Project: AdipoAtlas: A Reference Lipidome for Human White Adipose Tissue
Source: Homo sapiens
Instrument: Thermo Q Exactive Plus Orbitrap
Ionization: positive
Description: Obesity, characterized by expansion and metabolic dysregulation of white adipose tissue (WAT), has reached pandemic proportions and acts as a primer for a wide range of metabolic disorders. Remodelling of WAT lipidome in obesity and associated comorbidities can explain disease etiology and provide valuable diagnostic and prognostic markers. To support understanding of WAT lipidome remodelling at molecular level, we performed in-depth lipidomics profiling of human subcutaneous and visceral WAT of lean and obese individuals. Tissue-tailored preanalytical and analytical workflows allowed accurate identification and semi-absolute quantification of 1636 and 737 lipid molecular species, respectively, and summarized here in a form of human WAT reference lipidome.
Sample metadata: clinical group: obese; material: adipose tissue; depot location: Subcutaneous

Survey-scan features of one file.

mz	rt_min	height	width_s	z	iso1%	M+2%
929.826	23.26	9.2e6	13	-	-	-
893.757	23.26	5.7e6	46	-	-	-
100.076	23.26	4.4e6	5	-	-	-
948.750	23.26	3.5e6	25	-	-	-
103.090	23.27	5.4e6	7	-	-	-
914.817	23.28	2.0e7	16	1	62	21
924.801	23.28	8.7e6	13	-	-	-
925.804	23.30	5.7e6	12	-	-	-
952.833	23.31	5.5e7	13	1	67	23
105.869	23.31	2.6e6	7	-	-	-
215.089	23.31	2.2e6	3	-	-	-
158.027	23.33	2.4e7	2	-	-	-
973.762	23.33	2.2e6	16	-	-	-
102.128	23.34	1.1e8	3	-	-	-
950.817	23.34	1.3e7	17	1	70	-
214.084	23.34	2.0e6	7	-	-	-
957.788	23.37	5.0e6	18	1	70	-
214.084	23.37	2.2e6	13	-	-	-
103.956	23.37	2.1e6	12	-	-	-
158.027	23.37	2.4e7	3	-	-	-
144.982	23.37	6.7e6	4	-	-	-
231.116	23.40	8.2e6	56	-	-	-
198.185	23.42	1.5e7	19	-	-	-
100.076	23.42	4.3e6	4	-	-	-
103.132	23.43	9.0e6	26	-	-	-
338.342	23.43	4.4e6	71	1	26	-
212.074	23.43	2.1e6	80	-	-	-
100.076	23.45	4.3e6	3	-	-	-
215.089	23.46	2.4e6	15	-	-	-
141.000	23.47	8.0e6	6	-	-	-
226.951	23.47	2.3e6	16	-	-	-
199.189	23.47	2.0e6	75	-	-	-
158.027	23.48	2.6e7	7	1	7	4
149.023	23.49	2.3e6	23	-	-	-
100.076	23.50	4.4e6	3	-	-	-
216.085	23.51	1.5e7	56	-	-	-
144.982	23.51	7.8e6	17	-	-	-
214.085	23.51	2.2e6	6	-	-	-
214.095	23.51	2.1e6	7	-	-	-
158.027	23.52	2.6e7	7	-	-	-
214.084	23.52	2.4e6	14	-	-	-
103.956	23.52	2.0e6	6	-	-	-
146.980	23.54	3.8e6	20	-	-	-
829.725	23.55	5.1e6	7	1	68	21
103.132	23.56	7.4e6	5	-	-	-
845.700	23.56	2.2e6	6	1	46	17
827.780	23.61	5.1e7	9	1	48	14
855.741	23.61	1.4e7	12	-	-	-
871.714	23.61	4.6e6	10	1	59	18
857.747	23.61	2.5e6	11	1	30	-
856.744	23.63	8.5e6	11	-	-	-
551.503	23.64	5.3e6	11	1	48	14
212.694	23.66	2.2e6	12	-	-	-
219.198	23.67	2.6e6	4	-	-	-
881.756	23.70	1.8e7	43	1	62	22
219.198	23.71	4.1e6	3	-	-	-
851.823	23.71	2.1e6	12	-	-	-
897.730	23.72	4.5e6	46	-	-	-
578.522	23.73	5.4e6	16	-	-	-
100.311	23.74	3.5e6	4	-	-	-
859.774	23.75	2.5e6	4	-	-	-
577.519	23.75	1.2e7	26	-	-	-
877.840	23.75	5.7e6	12	-	-	-
877.862	23.75	3.5e6	23	1	36	-
100.422	23.76	4.2e6	5	-	-	-
219.198	23.77	4.8e6	4	2	21	-
219.449	23.78	2.8e6	26	-	-	-
876.859	23.80	5.2e6	22	-	-	-
878.852	23.80	2.8e6	17	-	-	-
878.844	23.80	2.2e6	12	-	-	-
219.198	23.81	4.7e6	17	-	-	-
877.747	23.81	2.7e6	12	-	-	-
100.311	23.81	3.1e7	7	-	-	-
100.535	23.86	6.8e6	6	3	17	-
603.534	23.86	6.4e6	29	1	54	-
158.027	23.87	1.2e7	5	-	-	-
860.778	23.87	2.1e6	15	-	-	-
100.312	23.88	3.6e7	7	-	-	-
100.423	23.88	2.4e7	18	-	-	-
225.702	23.88	2.1e6	44	2	23	-
100.422	23.90	9.8e6	18	3	16	-
902.779	23.90	2.6e6	10	1	87	-
100.311	23.91	1.6e7	5	3	22	-
902.770	23.91	4.8e6	43	1	47	-
100.534	23.91	2.7e6	10	-	-	-
901.804	23.91	2.5e6	16	-	-	-
100.423	23.92	2.2e7	3	3	20	-
100.646	23.93	9.1e6	11	-	-	-
100.311	23.96	3.4e7	5	-	-	-
927.820	23.97	1.2e7	21	-	-	-
903.867	23.99	2.7e6	6	-	-	-
100.312	24.01	2.8e7	14	-	-	-
926.816	24.01	1.9e7	22	-	-	-
158.027	24.01	1.7e7	7	-	-	-
100.423	24.02	1.7e7	3	-	-	-
954.839	24.03	2.9e6	16	-	-	-
910.781	24.03	2.8e6	25	-	-	-
216.085	24.08	1.1e7	6	-	-	-
100.423	24.09	1.6e7	4	-	-	-
952.832	24.09	9.4e6	17	1	63	-
